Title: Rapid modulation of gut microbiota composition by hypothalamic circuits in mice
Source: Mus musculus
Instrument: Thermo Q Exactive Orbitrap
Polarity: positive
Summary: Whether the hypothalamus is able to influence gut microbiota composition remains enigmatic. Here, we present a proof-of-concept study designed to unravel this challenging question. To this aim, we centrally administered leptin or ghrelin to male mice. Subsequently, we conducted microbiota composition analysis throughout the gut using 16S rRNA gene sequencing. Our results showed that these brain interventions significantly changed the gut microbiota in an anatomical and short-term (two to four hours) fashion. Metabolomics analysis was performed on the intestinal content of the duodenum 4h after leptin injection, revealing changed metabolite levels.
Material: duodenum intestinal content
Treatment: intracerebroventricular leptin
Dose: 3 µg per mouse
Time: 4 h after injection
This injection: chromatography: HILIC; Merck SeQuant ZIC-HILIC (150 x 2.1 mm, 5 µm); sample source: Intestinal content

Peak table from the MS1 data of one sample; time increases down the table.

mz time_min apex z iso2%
763.4447 13.52 1.2e5 - -
218.1499 13.52 9.3e4 - -
185.0921 13.52 7.9e4 - -
114.0508 13.52 6.4e4 - -
228.1340 13.52 6.1e4 - -
114.0779 13.52 6.0e4 - -
145.0971 13.52 4.5e4 - -
178.1055 13.52 4.2e4 - -
72.0808 13.58 8.1e5 - -
515.3549 13.58 6.6e5 - -
258.1804 13.58 2.6e5 - -
187.1441 13.58 1.6e5 - -
96.0574 13.58 7.0e4 - -
202.1549 13.58 6.7e4 - -
138.0662 13.58 5.2e4 - -
163.0713 13.63 8.4e5 - -
114.0622 13.63 6.0e5 - -
368.2289 13.63 4.4e5 - -
204.0979 13.63 3.5e5 - -
264.1185 13.63 1.6e5 - -
305.1451 13.63 1.6e5 - -
138.1025 13.63 1.5e5 - -
374.2839 13.63 1.4e5 - -
190.1437 13.63 9.1e4 - -
212.1393 13.63 7.0e4 - -
204.1342 13.63 6.2e4 - -
182.0924 13.63 6.1e4 - -
366.2132 13.63 4.1e4 - -
111.0442 13.63 3.6e4 - -
275.1346 13.68 1.0e6 - -
387.2709 13.68 5.4e5 - -
456.3178 13.68 2.7e5 - -
608.0883 13.68 1.8e5 - -
444.3173 13.68 7.3e4 - -
93.0651 13.68 4.0e4 - -
204.0866 13.74 1.6e5 - -
458.3076 13.74 6.7e4 - -
127.0614 13.74 4.8e4 - -
261.1191 13.79 7.9e5 - -
72.0809 13.79 7.4e5 - -
